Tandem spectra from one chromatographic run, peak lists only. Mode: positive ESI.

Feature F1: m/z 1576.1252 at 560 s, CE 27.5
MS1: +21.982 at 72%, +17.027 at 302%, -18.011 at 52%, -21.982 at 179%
strong (>30%): 747.4975 623.5009 597.4874 184.0737 146.9824
medium (5-30%): 1255.2039 806.5694 780.5504 721.4800 621.4872

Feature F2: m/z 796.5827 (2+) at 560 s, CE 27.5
strong (>30%): 184.0739
medium (5-30%): 162.9563
weak (<5%): 737.4519

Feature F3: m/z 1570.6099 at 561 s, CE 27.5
strong (>30%): 184.0740
medium (5-30%): 185.0774

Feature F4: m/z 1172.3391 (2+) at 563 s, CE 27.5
strong (>30%): 806.5685 780.5538 747.4957 721.4804 623.5031 597.4872
medium (5-30%): 781.5573 722.4883 598.4905 575.5046

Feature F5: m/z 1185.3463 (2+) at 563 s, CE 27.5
strong (>30%): 806.5687 780.5528 747.4959 623.5030 597.4868
medium (5-30%): 807.5738 721.4810 624.5052 601.5215 598.4902

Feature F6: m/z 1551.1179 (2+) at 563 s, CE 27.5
strong (>30%): 785.5895 784.5884 781.5585 780.5530 721.4812 623.5037 597.4886
medium (5-30%): 806.5751 747.4974 575.5049

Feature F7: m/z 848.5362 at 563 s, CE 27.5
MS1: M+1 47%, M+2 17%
strong (>30%): 721.4804 597.4870 146.9822
medium (5-30%): 780.5526 575.5056 185.0779 184.0741 91.9547 91.9483 86.0967

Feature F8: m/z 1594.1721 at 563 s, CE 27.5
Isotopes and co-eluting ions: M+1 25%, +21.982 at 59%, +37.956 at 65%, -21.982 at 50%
strong (>30%): 184.0739
medium (5-30%): 806.5709 624.5054 623.5009 597.4911 185.0767 146.9823
weak (<5%): 721.4802 625.5121 124.9999

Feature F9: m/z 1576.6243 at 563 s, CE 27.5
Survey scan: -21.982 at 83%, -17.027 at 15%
strong (>30%): 806.5723 780.5646 747.5045 623.5006 597.4828 184.0740 146.9821
medium (5-30%): 721.4872 621.4935 575.5071

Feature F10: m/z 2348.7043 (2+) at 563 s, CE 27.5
strong (>30%): 806.5681 780.5547 747.4967 721.4794 623.5007 597.4906
medium (5-30%): 807.5753 781.5600 748.4988 624.5134

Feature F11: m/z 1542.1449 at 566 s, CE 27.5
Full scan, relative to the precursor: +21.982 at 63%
strong (>30%): 184.0739

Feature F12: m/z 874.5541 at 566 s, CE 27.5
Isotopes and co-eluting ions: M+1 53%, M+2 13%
strong (>30%): 747.4958 623.5032 146.9822 86.0967
medium (5-30%): 806.5695 601.5215 91.9506
weak (<5%): 623.6052 81.0702

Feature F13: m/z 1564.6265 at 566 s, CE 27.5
strong (>30%): 806.5690 780.5519 747.4973 721.4800 623.5027 597.4873 184.0739 146.9822
medium (5-30%): 601.5187 575.5044

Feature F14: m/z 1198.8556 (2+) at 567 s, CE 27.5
strong (>30%): 806.5604 747.5001 721.4833 624.5069 623.5050 597.4885
medium (5-30%): 807.5759 781.5593 648.5114 601.5211

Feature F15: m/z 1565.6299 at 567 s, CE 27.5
strong (>30%): 721.4800 624.5084 623.5027 598.4897 597.4861 184.0739 146.9822
medium (5-30%): 806.5749 781.5585 748.4998

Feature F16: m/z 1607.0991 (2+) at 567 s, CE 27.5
strong (>30%): 806.5699 781.5578 780.5557 775.5973 722.4864 721.4834 716.5256 624.5003 598.4934 597.4900

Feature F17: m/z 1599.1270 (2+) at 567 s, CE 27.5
strong (>30%): 2917.6245 2468.1155 1940.3223 806.5723 780.5570 775.6027 721.4858 623.5028 597.4888 592.5391

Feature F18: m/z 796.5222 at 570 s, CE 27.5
strong (>30%): 184.0741
weak (<5%): 86.0967

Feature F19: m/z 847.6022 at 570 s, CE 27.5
strong (>30%): 184.0740
medium (5-30%): 342.2199 185.0769 162.9564 91.9552 91.9490 86.0967
weak (<5%): 687.5040 597.7241 525.1840

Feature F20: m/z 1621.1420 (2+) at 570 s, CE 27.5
strong (>30%): 2668.4978 1402.0825 888.0516 775.5939 647.5016 415.2204 348.4844 287.7928

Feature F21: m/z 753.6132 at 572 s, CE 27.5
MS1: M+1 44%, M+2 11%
strong (>30%): 184.0740
weak (<5%): 86.0968

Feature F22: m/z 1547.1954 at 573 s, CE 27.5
strong (>30%): 184.0740
medium (5-30%): 592.5323 185.0772 146.9818
weak (<5%): 811.4424 775.5956 593.5371 511.3947 198.0896

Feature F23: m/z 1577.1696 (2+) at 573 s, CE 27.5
strong (>30%): 2313.3176 1925.2457 1577.1681 1200.3544 807.5703 792.5948 647.5134 528.3484 511.3926 478.3325

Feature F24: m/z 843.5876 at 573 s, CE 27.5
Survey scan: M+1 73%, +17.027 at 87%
strong (>30%): 184.0740
medium (5-30%): 775.5939 716.5190 592.5325 570.5497 185.0780 146.9824 91.9515 86.0967
weak (<5%): 104.1074

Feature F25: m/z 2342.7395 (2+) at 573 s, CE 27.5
strong (>30%): 2249.2527 1396.2206 1368.2496 1366.8102 694.8846

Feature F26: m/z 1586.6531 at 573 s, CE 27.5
strong (>30%): 184.0739
medium (5-30%): 861.3123 649.5193 648.5127 604.3299 593.5356 592.5346 146.9816
weak (<5%): 412.7850 199.1545

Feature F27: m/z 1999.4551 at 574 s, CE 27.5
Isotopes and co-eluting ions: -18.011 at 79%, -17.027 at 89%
strong (>30%): 184.0741
medium (5-30%): 1638.7290 1172.3625 859.2953 590.8232 381.5096 294.0953 285.6144 268.1274 263.6205

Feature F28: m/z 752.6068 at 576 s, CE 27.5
strong (>30%): 184.0740
weak (<5%): 86.0967

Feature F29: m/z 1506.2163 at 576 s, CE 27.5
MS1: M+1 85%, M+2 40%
strong (>30%): 184.0740
weak (<5%): 753.6153

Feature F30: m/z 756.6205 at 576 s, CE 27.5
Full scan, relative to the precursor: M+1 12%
strong (>30%): 185.0775 184.0740
medium (5-30%): 186.0783
weak (<5%): 187.0820 86.0967

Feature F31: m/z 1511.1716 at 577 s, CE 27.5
strong (>30%): 184.0739
weak (<5%): 125.0003

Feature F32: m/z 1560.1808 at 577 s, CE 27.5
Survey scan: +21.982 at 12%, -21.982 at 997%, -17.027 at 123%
strong (>30%): 184.0739
weak (<5%): 808.5928

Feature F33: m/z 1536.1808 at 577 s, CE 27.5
strong (>30%): 184.0739

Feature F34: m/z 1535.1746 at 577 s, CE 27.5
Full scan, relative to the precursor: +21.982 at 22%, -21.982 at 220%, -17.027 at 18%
strong (>30%): 184.0739

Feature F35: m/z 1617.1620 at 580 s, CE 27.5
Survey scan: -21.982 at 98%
strong (>30%): 184.0740
weak (<5%): 185.0777

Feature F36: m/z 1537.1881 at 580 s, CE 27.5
strong (>30%): 184.0740
weak (<5%): 125.0001

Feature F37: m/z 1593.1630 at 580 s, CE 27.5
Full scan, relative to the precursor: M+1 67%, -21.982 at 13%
strong (>30%): 184.0739
medium (5-30%): 185.0775
weak (<5%): 125.0003

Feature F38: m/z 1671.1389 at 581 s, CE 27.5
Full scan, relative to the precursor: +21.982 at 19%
strong (>30%): 184.0740
weak (<5%): 185.0776 125.0003

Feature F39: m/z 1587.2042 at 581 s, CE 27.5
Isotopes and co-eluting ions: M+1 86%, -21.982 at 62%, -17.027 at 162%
strong (>30%): 184.0740

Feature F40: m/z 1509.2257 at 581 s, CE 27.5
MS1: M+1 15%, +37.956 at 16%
strong (>30%): 184.0739
medium (5-30%): 186.0783 185.0777

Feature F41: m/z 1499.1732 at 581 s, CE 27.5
strong (>30%): 184.0739

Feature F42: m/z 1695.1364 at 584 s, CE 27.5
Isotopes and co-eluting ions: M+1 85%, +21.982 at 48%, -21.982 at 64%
strong (>30%): 184.0740
medium (5-30%): 624.5074 623.5077 146.9823
weak (<5%): 808.5844 807.5791 748.5003 747.4926 124.9999

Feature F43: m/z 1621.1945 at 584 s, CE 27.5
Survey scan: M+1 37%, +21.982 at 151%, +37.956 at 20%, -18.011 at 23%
strong (>30%): 184.0739
medium (5-30%): 185.0776

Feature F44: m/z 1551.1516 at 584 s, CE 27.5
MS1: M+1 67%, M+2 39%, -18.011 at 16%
strong (>30%): 184.0739
weak (<5%): 185.0774

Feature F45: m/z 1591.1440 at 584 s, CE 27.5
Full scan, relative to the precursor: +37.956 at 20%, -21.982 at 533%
strong (>30%): 624.5061 623.5028 184.0740
medium (5-30%): 1350.3401 807.5767 806.5715 748.5029 747.4992 198.0894 146.9822

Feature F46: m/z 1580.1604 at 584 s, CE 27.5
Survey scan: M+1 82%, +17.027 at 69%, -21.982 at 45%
strong (>30%): 184.0740
weak (<5%): 146.9819 125.0001

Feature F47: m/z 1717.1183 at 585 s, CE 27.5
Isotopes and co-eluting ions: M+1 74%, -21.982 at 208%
strong (>30%): 647.5047 624.5101 623.5065 146.9824
medium (5-30%): 830.5709 819.6262 771.4969 747.4968 625.5224 184.0741

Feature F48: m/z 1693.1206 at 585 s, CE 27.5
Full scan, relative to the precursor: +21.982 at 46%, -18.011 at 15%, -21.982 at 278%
strong (>30%): 747.4955 623.5030 146.9825
medium (5-30%): 1620.9232 806.5720 704.8220 601.5224 547.5341 248.7758 184.0735

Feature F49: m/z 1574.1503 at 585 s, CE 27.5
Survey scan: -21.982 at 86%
strong (>30%): 184.0740
medium (5-30%): 1444.0984 623.5026 598.8688 146.9819
weak (<5%): 806.5689 625.5161 617.0142 609.8094 545.9445

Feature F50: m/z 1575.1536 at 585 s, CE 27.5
strong (>30%): 184.0738
medium (5-30%): 809.5938 146.9817
weak (<5%): 1001.9561 552.4973 373.5430 255.0427 250.1379 189.5231 185.0767

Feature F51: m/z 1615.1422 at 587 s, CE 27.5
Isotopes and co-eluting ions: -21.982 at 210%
strong (>30%): 771.4987 648.5051 647.4997 624.5085 623.5014 184.0739 146.9822
medium (5-30%): 806.5750 747.5015 198.0892

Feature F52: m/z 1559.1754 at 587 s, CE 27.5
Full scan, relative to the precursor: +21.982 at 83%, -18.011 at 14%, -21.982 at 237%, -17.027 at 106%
strong (>30%): 806.5706 623.5015 592.5304 184.0740 146.9822
medium (5-30%): 775.5994 747.4981 716.5220 601.5224 570.5514

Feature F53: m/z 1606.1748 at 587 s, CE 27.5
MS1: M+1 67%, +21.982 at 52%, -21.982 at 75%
strong (>30%): 184.0739
medium (5-30%): 146.9820
weak (<5%): 1537.0220 1114.2358 1018.4658 703.8113 649.5142 198.0899 185.0772 124.9994

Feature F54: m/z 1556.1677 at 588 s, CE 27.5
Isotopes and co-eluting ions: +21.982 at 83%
strong (>30%): 184.0740
weak (<5%): 1522.0693 1052.3588 713.3275 693.4020 667.9887 442.2103 185.0767 146.9814

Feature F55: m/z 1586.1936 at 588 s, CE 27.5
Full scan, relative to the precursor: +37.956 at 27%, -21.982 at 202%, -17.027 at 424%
strong (>30%): 650.5223 649.5225 592.5338 184.0740 146.9822
medium (5-30%): 775.6027 716.5229 593.5316 563.6890 507.7364

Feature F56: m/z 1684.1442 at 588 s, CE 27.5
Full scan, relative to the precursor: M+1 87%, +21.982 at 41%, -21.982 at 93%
strong (>30%): 184.0739 146.9818
medium (5-30%): 1232.0026 1152.1779 813.3036 806.5662 804.8369 623.5052 592.5330 519.6819

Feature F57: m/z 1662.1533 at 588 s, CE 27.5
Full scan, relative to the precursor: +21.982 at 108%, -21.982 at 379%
strong (>30%): 775.6014 716.5228 592.5297 184.0738 146.9818
medium (5-30%): 659.6874 533.1399 434.1366 241.4087

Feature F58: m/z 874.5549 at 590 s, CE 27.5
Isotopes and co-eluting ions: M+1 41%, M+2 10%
strong (>30%): 747.4966 623.5025 146.9823
medium (5-30%): 806.5687 601.5220 91.9517 86.0967
weak (<5%): 829.8912

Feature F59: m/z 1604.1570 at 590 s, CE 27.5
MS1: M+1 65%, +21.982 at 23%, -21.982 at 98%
strong (>30%): 184.0739 146.9822
medium (5-30%): 635.5007 624.5031 623.4996 494.3817 478.4199 307.0791
weak (<5%): 116.0577

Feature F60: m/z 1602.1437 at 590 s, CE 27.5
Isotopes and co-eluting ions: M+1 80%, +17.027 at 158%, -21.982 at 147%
strong (>30%): 818.5733 747.5018 635.5047 623.5020 184.0737 146.9826
medium (5-30%): 1435.1898 806.5724 759.5002 601.5209

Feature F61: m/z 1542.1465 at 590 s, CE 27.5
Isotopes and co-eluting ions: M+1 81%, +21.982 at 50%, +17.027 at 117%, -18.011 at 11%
strong (>30%): 184.0739
weak (<5%): 146.9826 124.9999

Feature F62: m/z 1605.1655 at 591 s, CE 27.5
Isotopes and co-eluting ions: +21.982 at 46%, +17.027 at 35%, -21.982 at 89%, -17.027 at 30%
strong (>30%): 184.0739
medium (5-30%): 748.6553 666.8685 623.5079 294.0283 248.1817 146.9818 141.9696 124.9996
weak (<5%): 185.5067

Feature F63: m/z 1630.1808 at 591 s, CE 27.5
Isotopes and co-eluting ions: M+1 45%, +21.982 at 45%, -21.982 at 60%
strong (>30%): 184.0741
medium (5-30%): 1436.6626 636.5077 533.7046 362.3764 296.3722 205.1903 174.4064 146.9815 137.3714

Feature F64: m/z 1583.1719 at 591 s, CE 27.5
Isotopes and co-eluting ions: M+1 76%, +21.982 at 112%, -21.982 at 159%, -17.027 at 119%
strong (>30%): 184.0741
medium (5-30%): 1227.1863 771.5049 604.3745 592.5386 452.4602 304.0506 267.0392 185.0772 146.9821

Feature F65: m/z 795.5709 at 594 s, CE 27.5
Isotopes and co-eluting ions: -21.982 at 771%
strong (>30%): 612.5062 184.0740 146.9822 86.0968
medium (5-30%): 795.5675 736.4922 611.5026 590.5259 185.0779 91.9504

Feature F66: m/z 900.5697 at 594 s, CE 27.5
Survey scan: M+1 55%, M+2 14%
strong (>30%): 773.5104 649.5184 146.9822
medium (5-30%): 832.5827 649.4119 627.5344 91.9533 91.9485 86.0967
weak (<5%): 124.8917

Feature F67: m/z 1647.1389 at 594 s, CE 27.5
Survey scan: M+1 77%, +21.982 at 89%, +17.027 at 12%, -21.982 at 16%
strong (>30%): 184.0740
medium (5-30%): 1285.5383 755.8529 643.6285 274.1021 240.9185 180.8150 146.9814

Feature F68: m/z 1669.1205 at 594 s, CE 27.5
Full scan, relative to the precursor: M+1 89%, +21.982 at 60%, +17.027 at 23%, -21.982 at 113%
strong (>30%): 860.7776 806.5629 747.4990 623.5040 146.9818
medium (5-30%): 1099.5277 846.8148 558.0317 274.0332 184.0737

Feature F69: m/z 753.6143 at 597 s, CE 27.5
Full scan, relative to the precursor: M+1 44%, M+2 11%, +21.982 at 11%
strong (>30%): 184.0740
weak (<5%): 86.0966

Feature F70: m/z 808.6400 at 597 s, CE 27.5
strong (>30%): 184.0740
weak (<5%): 86.0967

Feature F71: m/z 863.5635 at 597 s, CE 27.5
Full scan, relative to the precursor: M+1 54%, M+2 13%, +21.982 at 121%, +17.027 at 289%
strong (>30%): 603.5295 594.2148 338.1100 336.1531 185.0786 184.0742 162.1737 157.1735 146.9822 91.9538

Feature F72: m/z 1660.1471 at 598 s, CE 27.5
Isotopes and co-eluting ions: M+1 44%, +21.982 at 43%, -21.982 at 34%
strong (>30%): 917.8148 184.0736
medium (5-30%): 669.3124 609.0045 600.9341 520.5325 493.7659 398.1407 307.0888 269.2443

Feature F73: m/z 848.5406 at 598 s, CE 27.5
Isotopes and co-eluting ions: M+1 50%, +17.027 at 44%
strong (>30%): 721.4764 597.4855 575.5044 184.0742 146.9821 91.9520 86.0970
medium (5-30%): 780.5554 222.0149 162.9565

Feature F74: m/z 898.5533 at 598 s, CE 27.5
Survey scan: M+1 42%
strong (>30%): 771.4957 647.4923 146.9822 91.9529
medium (5-30%): 830.5653 635.5480 495.6647 444.7684 440.9857 86.0966

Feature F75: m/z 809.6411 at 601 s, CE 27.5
strong (>30%): 184.0740
medium (5-30%): 185.0775
weak (<5%): 86.0967

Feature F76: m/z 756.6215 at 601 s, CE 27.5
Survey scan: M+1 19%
strong (>30%): 184.0740
medium (5-30%): 186.0780 185.0778 91.9508
weak (<5%): 146.9826 86.0968

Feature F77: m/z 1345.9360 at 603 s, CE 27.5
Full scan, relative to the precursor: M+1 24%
strong (>30%): 664.4600 609.3997 608.3970 607.3922 553.3367 552.3336 551.3303 497.2743 496.2711 495.2671

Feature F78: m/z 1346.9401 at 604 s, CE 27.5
strong (>30%): 685.4370 609.3998 608.3949 553.3362 552.3349 497.2734 496.2688
medium (5-30%): 665.4613 551.3303 495.2667

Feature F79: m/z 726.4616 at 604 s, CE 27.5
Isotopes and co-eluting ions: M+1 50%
strong (>30%): 685.4381
weak (<5%): 726.4649

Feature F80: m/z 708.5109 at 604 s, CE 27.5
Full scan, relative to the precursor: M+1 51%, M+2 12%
strong (>30%): 607.3938 551.3304 495.2677
medium (5-30%): 663.4547 439.2037 91.9542 91.9482
weak (<5%): 173.1743 83.9757 55.0293

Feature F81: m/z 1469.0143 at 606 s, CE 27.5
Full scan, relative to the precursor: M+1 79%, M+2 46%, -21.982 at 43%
strong (>30%): 806.5670 747.4919 623.5023 146.9824
medium (5-30%): 1442.0992 740.3886 652.3525 601.5178 443.3753 313.2740

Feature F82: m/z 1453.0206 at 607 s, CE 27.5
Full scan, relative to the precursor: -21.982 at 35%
strong (>30%): 731.5009 607.5080
medium (5-30%): 1427.7755 1228.1365 790.5780 731.3802 634.6265 585.5236 535.8395 146.9826

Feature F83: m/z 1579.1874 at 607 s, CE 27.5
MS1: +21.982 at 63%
strong (>30%): 184.0739
medium (5-30%): 623.5033 611.5048 146.9819
weak (<5%): 735.4962 624.5125 550.2632 198.0895 185.0773

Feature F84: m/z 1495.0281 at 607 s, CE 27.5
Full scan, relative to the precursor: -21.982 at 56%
strong (>30%): 649.5146 184.0738 146.9823
medium (5-30%): 1397.7233 898.0215 832.5765 773.5093 655.5352 650.5190 534.9338

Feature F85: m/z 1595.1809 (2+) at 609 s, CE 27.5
strong (>30%): 1115.7848 810.6060 806.5775 805.4839 794.5715 785.5938 784.5941 757.5190 649.5209 623.5070

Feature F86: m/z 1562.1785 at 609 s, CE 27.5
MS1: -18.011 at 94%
strong (>30%): 184.0739
medium (5-30%): 794.5784 731.5018 611.5095 607.5110 146.9819
weak (<5%): 790.5788 735.5001 585.5165 198.0889

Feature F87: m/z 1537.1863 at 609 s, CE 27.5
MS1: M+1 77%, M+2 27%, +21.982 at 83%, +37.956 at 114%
strong (>30%): 184.0739
weak (<5%): 146.9828 125.0003

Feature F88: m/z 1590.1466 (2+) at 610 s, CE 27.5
strong (>30%): 806.5706 794.5787 747.4913 623.5029
medium (5-30%): 795.6033 758.5225 757.5185 735.4918 624.5087 611.5039

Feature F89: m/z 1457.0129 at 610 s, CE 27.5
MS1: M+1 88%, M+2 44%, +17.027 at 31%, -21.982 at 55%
strong (>30%): 735.4899 611.4977 589.5219 184.0740 146.9823
medium (5-30%): 794.5604 440.9733 155.1366

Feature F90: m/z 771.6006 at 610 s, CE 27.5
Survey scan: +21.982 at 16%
strong (>30%): 184.0740
medium (5-30%): 186.0785 185.0777
weak (<5%): 86.0967

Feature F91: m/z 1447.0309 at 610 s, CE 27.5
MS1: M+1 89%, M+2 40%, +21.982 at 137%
strong (>30%): 184.0739
medium (5-30%): 589.2081 387.4666 379.3760 249.1467 105.1287

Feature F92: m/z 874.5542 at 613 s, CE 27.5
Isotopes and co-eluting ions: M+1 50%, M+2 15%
strong (>30%): 747.4965 623.5029 146.9822
medium (5-30%): 806.5712 601.5213 313.2750 91.9537 86.0967
weak (<5%): 491.2513 91.9475

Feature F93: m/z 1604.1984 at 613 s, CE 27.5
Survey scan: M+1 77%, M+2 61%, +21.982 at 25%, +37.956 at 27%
strong (>30%): 184.0740
medium (5-30%): 747.5010 649.5152 624.5042 623.5072 611.5099 146.9818
weak (<5%): 1033.9620 832.5892 806.5732

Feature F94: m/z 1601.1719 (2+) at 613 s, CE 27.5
strong (>30%): 816.5950 806.5680 758.5231 757.5162 747.4950 731.5009 624.5083 623.5047
medium (5-30%): 807.5715 649.5245

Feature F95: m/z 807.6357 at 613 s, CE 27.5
strong (>30%): 624.5063 184.0739 146.9823 86.0967
medium (5-30%): 748.4987 623.5040 602.5251 314.2766 313.2747 91.9536

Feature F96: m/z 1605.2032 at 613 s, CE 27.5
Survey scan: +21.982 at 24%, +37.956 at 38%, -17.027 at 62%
strong (>30%): 184.0739
medium (5-30%): 806.5642 747.4985 649.5193 624.5087 623.5047 185.0772 146.9815
weak (<5%): 1540.7725 609.7034

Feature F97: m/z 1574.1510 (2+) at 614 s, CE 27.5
strong (>30%): 806.5720 747.4932 731.5013 623.5032 607.5097
medium (5-30%): 2428.6743 1767.6963 1348.0555 795.5671 790.5823

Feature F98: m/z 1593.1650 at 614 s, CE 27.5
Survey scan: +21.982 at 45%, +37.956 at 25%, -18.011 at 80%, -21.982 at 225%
strong (>30%): 184.0739
medium (5-30%): 748.5016 747.4985 625.5068 624.5060 623.5035 198.0890 185.0775 146.9816
weak (<5%): 1383.8973

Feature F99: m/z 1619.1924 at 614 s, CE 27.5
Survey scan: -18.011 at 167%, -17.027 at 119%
strong (>30%): 184.0739
medium (5-30%): 806.5725 624.5057 623.5040 185.0772 146.9816
weak (<5%): 807.5858 784.5962 748.5104 747.4958

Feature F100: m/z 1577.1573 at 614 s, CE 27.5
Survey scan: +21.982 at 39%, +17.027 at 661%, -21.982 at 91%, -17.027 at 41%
strong (>30%): 623.5027 184.0738 146.9817
medium (5-30%): 747.4967 719.2316 624.4962 559.3247 495.4989 297.2033 281.3758

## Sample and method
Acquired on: Thermo Q Exactive Orbitrap
Sample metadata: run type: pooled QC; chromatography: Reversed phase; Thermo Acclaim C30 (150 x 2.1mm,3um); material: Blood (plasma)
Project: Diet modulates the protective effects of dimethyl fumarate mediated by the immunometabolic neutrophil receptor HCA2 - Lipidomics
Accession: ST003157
